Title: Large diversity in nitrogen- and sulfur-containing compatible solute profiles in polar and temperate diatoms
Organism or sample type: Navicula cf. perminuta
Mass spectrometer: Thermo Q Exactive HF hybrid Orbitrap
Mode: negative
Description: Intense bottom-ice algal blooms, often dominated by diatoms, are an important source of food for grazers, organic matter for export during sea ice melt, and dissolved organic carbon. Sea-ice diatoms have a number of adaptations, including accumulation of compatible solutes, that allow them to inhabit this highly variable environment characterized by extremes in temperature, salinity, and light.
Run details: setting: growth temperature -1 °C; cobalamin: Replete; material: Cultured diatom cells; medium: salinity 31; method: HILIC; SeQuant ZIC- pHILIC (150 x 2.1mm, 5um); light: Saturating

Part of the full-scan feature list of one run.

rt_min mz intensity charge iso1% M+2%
2.24 106.040 6.0e6 - - -
2.24 107.035 1.2e6 - - -
2.24 60.967 8.8e5 - - -
2.24 132.056 7.9e5 - - -
2.30 115.075 5.9e6 1 7 -
2.32 61.987 5.1e6 - - -
2.44 60.983 1.2e6 - - -
2.46 61.001 9.0e5 - - -
2.47 80.964 7.7e5 - - -
2.49 60.983 1.2e6 - - -
2.49 60.967 7.6e5 - - -
2.50 61.987 4.9e6 - - -
2.52 106.040 6.3e6 - - -
2.52 83.024 2.5e6 - - -
2.52 107.035 1.2e6 - - -
2.52 109.040 1.1e6 - - -
2.52 65.013 9.3e5 - - -
2.52 91.029 8.6e5 - - -
2.52 82.040 7.4e5 - - -
2.53 124.990 1.9e6 - - -
2.55 96.959 1.2e6 - - -
2.59 101.060 3.6e6 1 5 -
2.66 121.028 1.3e7 1 7 -
2.66 61.987 5.0e6 - - -
2.67 209.045 3.4e6 1 10 -
2.67 318.102 1.4e6 1 16 -
2.69 172.061 2.0e7 1 8 -
2.69 91.021 1.2e7 1 4 2
2.69 357.062 1.4e6 - - -
2.69 74.990 1.2e6 - - -
2.69 147.065 1.1e6 - - -
2.69 209.094 8.5e5 - - -
2.69 133.050 7.4e5 - - -
2.70 87.044 1.3e6 - - -
2.70 85.028 9.4e5 - - -
2.76 61.987 5.2e6 - - -
2.76 60.983 1.2e6 - - -
2.82 60.967 7.5e5 - - -
2.86 204.124 2.7e6 1 11 -
2.86 116.927 1.7e6 - - -
2.86 60.983 1.1e6 - - -
2.89 172.061 1.7e6 1 10 -
2.92 60.967 8.1e5 - - -
2.95 166.054 1.6e6 - - -
3.01 106.040 1.9e6 - - -
3.09 61.987 5.0e6 - - -
3.10 106.040 2.8e6 1 6 -
3.15 60.983 1.2e6 - - -
3.16 61.001 8.6e5 - - -
3.18 60.983 1.1e6 - - -
3.25 82.953 1.2e6 - - -
3.29 61.987 4.8e6 - - -
3.30 61.000 1.3e6 - - -
3.35 60.983 1.0e6 - - -
3.38 61.987 4.7e6 - - -
3.45 60.983 1.2e6 - - -
3.47 60.967 7.4e5 - - -
3.52 60.983 9.6e5 - - -
3.59 60.983 1.0e6 - - -
3.61 87.008 9.5e5 - - -
3.64 106.040 9.6e6 - - -
3.64 107.035 1.6e6 - - -
3.64 109.040 1.2e6 - - -
3.64 91.029 1.1e6 - - -
3.64 82.040 9.5e5 - - -
3.64 132.056 7.9e5 - - -
3.69 60.983 1.2e6 - - -
3.76 61.000 1.1e6 - - -
3.76 161.913 8.0e5 - - -
3.81 61.002 7.6e5 - - -
3.84 209.949 5.4e6 - - -
3.84 63.991 1.3e6 - - -
3.84 248.894 8.7e5 - - -
3.85 61.987 1.6e8 - - -
3.85 146.965 2.4e6 - - -
3.85 211.946 8.6e5 - - -
3.89 210.950 7.5e5 - - -
3.95 83.024 1.8e6 - - -
3.95 107.035 1.1e6 - - -
4.02 61.000 1.1e6 - - -
4.04 248.973 3.6e7 - - -
4.07 106.040 9.9e6 1 6 -
4.07 109.040 1.4e6 - - -
4.07 82.040 1.3e6 - - -
4.07 91.029 1.1e6 - - -
4.07 132.056 9.4e5 - - -
4.07 65.013 8.3e5 - - -
4.07 92.024 7.6e5 - - -
4.13 60.983 1.1e6 - - -
4.19 61.001 1.2e6 - - -
4.22 106.040 1.5e7 - - -
4.22 83.024 3.5e6 - - -
4.22 107.035 2.7e6 - - -
4.22 82.040 2.2e6 - - -
4.22 109.040 2.2e6 - - -
4.22 91.029 1.9e6 - - -
4.22 65.013 1.6e6 - - -
4.22 132.056 1.5e6 - - -
4.22 145.051 1.3e6 - - -
4.22 92.024 1.1e6 - - -
4.22 120.056 8.4e5 - - -
4.22 82.029 7.9e5 - - -
4.22 68.013 7.9e5 - - -
4.24 179.087 3.5e6 - - -
4.29 60.983 1.1e6 - - -
4.41 106.040 4.5e6 - - -
4.49 60.967 8.7e5 - - -
4.52 61.017 8.5e5 - - -
4.55 60.983 1.2e6 - - -
4.66 106.040 5.4e6 - - -
4.66 107.035 9.6e5 - - -
4.66 91.029 7.7e5 - - -
4.70 61.987 5.6e6 - - -
4.70 60.983 1.0e6 - - -
4.70 60.967 7.5e5 - - -
4.83 107.035 7.7e5 - - -
4.84 106.040 4.7e6 1 5 -
4.84 60.983 1.2e6 - - -
4.89 61.000 1.2e6 - - -
5.00 62.996 7.1e6 - - -
5.03 60.983 1.3e6 - - -
5.06 60.008 1.6e6 - - -
5.18 61.987 5.2e6 - - -
5.20 60.967 8.7e5 - - -
5.23 106.040 6.7e6 1 5 -
5.23 107.035 1.2e6 - - -
5.23 132.056 9.6e5 - - -
5.23 91.029 7.7e5 - - -
5.28 60.983 1.1e6 - - -
5.29 60.967 7.4e5 - - -
5.34 61.987 5.2e6 - - -
5.38 61.001 1.1e6 - - -
5.40 164.071 1.9e6 1 9 -
5.44 134.046 1.4e6 1 6 -
5.44 60.983 1.1e6 - - -
5.55 83.024 1.6e6 - - -
5.55 107.035 9.4e5 - - -
5.58 61.001 8.3e5 - - -
5.63 60.983 1.1e6 - - -
5.66 128.034 3.0e6 - - -
5.67 106.040 2.8e6 - - -
5.78 106.040 5.0e6 - - -
5.78 61.001 1.1e6 - - -
5.78 107.035 8.2e5 - - -
5.83 60.983 9.9e5 - - -
5.87 106.040 6.8e6 - - -
5.87 107.035 1.3e6 - - -
5.87 65.013 1.3e6 - - -
5.87 109.040 8.4e5 - - -
5.87 91.029 8.3e5 - - -
5.90 160.061 5.4e6 1 7 -
5.90 61.000 1.2e6 - - -
5.93 60.983 1.0e6 - - -
5.95 60.967 1.0e6 - - -
5.98 78.918 2.6e6 - - -
6.02 106.040 9.8e6 - - -
6.02 107.035 1.3e6 - - -
6.02 132.056 1.1e6 - - -
6.02 91.029 7.9e5 - - -
6.07 61.987 3.5e6 - - -
6.08 128.034 7.9e6 - - -
6.10 126.997 8.4e5 - - -
6.17 106.040 4.6e6 - - -
6.17 107.035 8.0e5 - - -
6.17 92.049 7.8e5 - - -
6.22 136.039 3.4e6 - - -
6.25 76.969 1.1e6 - - -
6.25 60.984 9.1e5 - - -
6.26 60.983 1.2e6 - - -
6.26 61.001 7.6e5 - - -
6.40 106.040 6.6e6 - - -
6.40 61.987 3.2e6 - - -
6.40 60.967 1.3e6 - - -
6.40 109.040 9.4e5 - - -
6.40 107.035 8.2e5 - - -
6.40 91.029 8.2e5 - - -
6.40 82.040 7.4e5 - - -
6.41 61.016 9.2e5 - - -
6.47 80.916 4.6e7 - - -
6.47 78.918 3.9e7 - - -
6.47 140.918 2.1e6 - - -
6.47 182.824 1.1e6 - - -
6.50 106.040 1.6e7 - - -
6.50 83.024 3.3e6 - - -
6.50 107.035 2.6e6 - - -
6.50 109.040 2.4e6 - - -
6.50 91.029 1.8e6 - - -
6.50 82.040 1.6e6 - - -
6.50 92.024 1.4e6 - - -
6.50 132.056 1.2e6 - - -
6.50 120.056 8.5e5 - - -
6.50 68.013 8.4e5 - - -
6.50 82.029 7.9e5 - - -
6.50 105.045 7.7e5 - - -
6.50 81.045 7.7e5 - - -
6.50 136.051 7.7e5 - - -
6.54 60.983 1.2e6 - - -
6.66 61.987 3.0e6 - - -
6.66 142.916 2.3e6 - - -
6.70 61.002 7.6e5 - - -
6.75 303.681 8.3e5 - - -
6.80 106.040 4.8e6 1 4 -
6.86 180.841 1.6e6 - - -
6.86 60.983 1.1e6 - - -
6.91 61.000 1.3e6 - - -
6.92 301.683 8.4e5 - - -
6.94 178.843 1.5e6 - - -
6.99 106.040 1.3e7 1 5 -
6.99 107.035 2.4e6 - - -
6.99 132.056 1.7e6 - - -
6.99 91.029 1.4e6 - - -
6.99 120.056 1.2e6 - - -
6.99 83.024 1.1e6 - - -
6.99 109.040 1.1e6 - - -
6.99 130.040 8.5e5 - - -
6.99 131.035 8.4e5 - - -
6.99 145.051 8.3e5 - - -
7.03 61.987 3.2e6 - - -
7.03 60.967 8.2e5 - - -
7.10 60.983 1.2e6 - - -
7.11 61.987 3.3e6 - - -
7.13 94.979 8.9e6 - - -
7.13 106.040 5.9e6 - - -
7.13 107.035 1.2e6 - - -
7.13 61.996 9.9e5 - - -
7.13 109.040 8.4e5 - - -
7.13 132.056 8.0e5 - - -
7.14 79.956 8.2e5 - - -
7.16 311.012 2.3e6 - - -
7.17 61.995 9.6e6 - - -
7.21 128.034 3.0e6 - - -
7.24 60.008 1.6e6 - - -
7.28 60.983 1.1e6 - - -
7.28 107.035 8.7e5 - - -
7.30 130.086 7.6e5 - - -
7.33 61.000 1.0e6 - - -
7.39 60.967 8.9e5 - - -
7.41 60.008 1.7e6 1 10 -
7.53 160.061 3.5e6 - - -
7.53 96.969 1.0e6 - - -
7.58 61.001 9.2e5 - - -
7.59 61.987 3.0e6 - - -
7.61 134.894 2.0e6 - - -
7.62 152.995 8.3e5 - - -
7.62 60.983 8.2e5 - - -
7.68 61.987 2.8e6 - - -
7.68 332.993 8.1e5 - - -
7.70 79.956 8.6e5 - - -
7.71 128.034 6.4e6 - - -
7.73 132.056 9.2e5 - - -
7.76 79.956 8.3e5 - - -
7.79 60.983 8.1e5 - - -
7.82 60.008 1.7e6 1 6 -
7.83 60.967 7.6e5 - - -
7.85 106.040 5.0e6 1 6 -
7.85 428.090 2.6e6 1 14 -
7.85 107.035 9.6e5 - - -
7.92 61.000 8.6e5 - - -
7.93 152.048 8.0e5 - - -
8.01 132.867 7.8e5 - - -
8.12 79.956 1.1e6 - - -
8.13 61.987 2.2e6 - - -
8.13 60.983 7.5e5 - - -
8.24 61.987 2.0e6 - - -
8.36 132.056 8.2e5 - - -
8.60 61.987 2.0e6 - - -
8.64 79.956 1.1e6 - - -
8.70 61.987 1.9e6 - - -
8.78 79.956 1.3e6 - - -
8.86 61.987 2.0e6 - - -
8.92 79.956 1.5e6 - - -
8.96 155.001 1.7e8 1 3 5
8.96 92.927 1.0e6 - - -
8.98 156.001 1.4e6 - - -
8.98 79.956 1.4e6 - - -
8.98 136.990 1.1e6 - - -
9.04 61.987 2.0e6 - - -
9.07 94.924 7.7e5 - - -
9.09 152.995 2.4e6 - - -
9.20 61.987 1.8e6 - - -
9.35 128.891 2.3e6 1 13 110
9.35 94.924 1.1e6 - - -
9.35 132.885 9.8e5 1 8 15
9.36 92.927 1.7e6 - - -
9.38 70.945 1.5e6 - - -
9.38 72.942 1.3e6 - - -
9.50 154.017 5.5e7 1 3 -
9.50 167.012 1.8e7 1 3 4
9.50 61.987 2.7e6 - - -
9.51 163.024 1.4e6 - - -
9.51 85.028 8.1e5 - - -
9.53 322.039 1.6e6 - - -
9.56 114.055 1.1e7 1 5 -
9.56 96.969 6.1e6 - - -
9.56 98.966 2.6e6 - - -
9.57 129.018 9.7e6 1 6 1
9.57 309.043 2.4e6 1 8 10
9.62 135.029 8.4e7 1 5 1
9.62 191.019 4.6e6 - - -
9.62 75.008 1.4e6 - - -
9.62 165.040 9.6e5 1 7 -
9.62 85.028 9.0e5 - - -
9.69 60.967 8.1e5 - - -
9.75 60.983 9.8e5 - - -
9.75 61.002 8.1e5 - - -
9.77 166.054 7.7e5 - - -
9.78 95.975 8.1e5 - - -
9.81 61.987 3.0e6 - - -
9.86 106.040 6.5e6 - - -
9.86 107.035 1.8e6 - - -
9.86 83.024 1.7e6 - - -
9.86 109.040 1.6e6 - - -
9.86 132.056 1.0e6 - - -
9.86 82.040 7.8e5 - - -
9.86 65.013 7.7e5 - - -
9.86 91.029 7.6e5 - - -
9.94 61.987 2.9e6 - - -
9.95 106.040 4.4e6 - - -
9.95 491.094 2.4e6 1 15 5
9.95 107.035 1.3e6 - - -
9.97 245.043 4.1e7 1 6 2
9.97 115.003 2.1e6 1 6 -
10.00 60.983 1.3e6 - - -
10.03 115.003 2.3e6 1 5 -
10.03 175.061 7.8e5 - - -
10.04 61.000 1.2e6 - - -
10.04 60.983 9.7e5 - - -
10.04 76.969 8.2e5 - - -
10.13 273.121 2.2e6 1 15 -
10.16 128.032 1.9e6 - - -
10.18 107.035 9.9e5 - - -
10.19 60.008 1.4e6 - - -
10.20 195.051 7.9e6 1 7 2
10.20 61.000 1.2e6 - - -
10.23 71.013 1.7e6 - - -
10.26 165.040 1.7e6 - - -
10.31 118.050 6.5e6 1 5 9
10.31 106.040 6.5e6 1 5 -
10.31 107.035 1.8e6 - - -
10.31 109.040 1.3e6 - - -
10.31 132.056 1.3e6 - - -
10.31 83.024 1.1e6 - - -
10.31 60.983 1.0e6 - - -
10.31 91.029 9.6e5 - - -
10.31 145.051 8.4e5 - - -
10.35 345.131 1.3e6 1 21 -
10.37 328.125 1.4e6 1 15 -
10.37 61.000 1.1e6 - - -
10.40 60.983 1.0e6 - - -
10.42 61.001 7.8e5 - - -
10.44 83.024 1.2e6 - - -
10.45 106.040 5.3e6 - - -
10.45 107.035 1.7e6 - - -
10.45 109.040 1.3e6 - - -
10.45 60.967 9.9e5 - - -
10.45 132.056 9.4e5 - - -
10.45 91.029 7.7e5 - - -
10.48 253.093 3.4e6 1 10 -
10.50 61.987 2.8e6 - - -
10.50 61.000 1.1e6 - - -
10.55 61.017 9.8e5 - - -
10.56 165.019 1.0e7 1 8 -
10.56 121.028 3.5e6 1 8 -
10.56 61.987 3.3e6 - - -
10.58 241.012 1.6e6 - - -
10.59 234.135 7.9e5 - - -
10.62 95.979 9.4e5 - - -
10.62 175.061 8.7e5 - - -
10.63 96.976 8.1e5 - - -
10.66 172.957 6.4e6 - - -
10.68 94.979 2.1e7 - - -
10.68 207.051 9.9e5 1 13 -
10.71 154.947 2.8e6 - - -
10.71 155.058 2.3e6 1 8 -
10.71 60.983 1.3e6 - - -
10.71 154.061 8.8e5 - - -
10.71 232.925 8.3e5 - - -
10.73 61.987 3.7e6 - - -
10.73 61.002 1.2e6 - - -
10.73 95.979 1.1e6 - - -
10.73 262.123 7.5e5 - - -
10.74 76.969 3.0e6 - - -
10.74 107.035 1.7e6 - - -
10.74 132.056 1.1e6 - - -
10.79 96.976 7.9e5 - - -
10.80 215.033 1.0e6 - - -
10.88 61.987 4.1e6 - - -
10.88 131.045 2.4e6 1 7 -
10.91 61.001 1.0e6 - - -
10.91 60.967 9.3e5 - - -
10.92 61.017 7.8e5 - - -
10.94 88.039 2.7e6 - - -
10.99 212.075 4.7e7 1 11 1
10.99 60.983 1.2e6 - - -
10.99 319.027 1.0e6 1 13 -
11.00 325.126 1.3e6 1 16 -
11.02 145.061 3.3e7 1 5 -
11.02 313.113 1.2e6 - - -
11.03 127.050 2.9e6 1 6 -
11.03 118.050 2.2e6 - - -
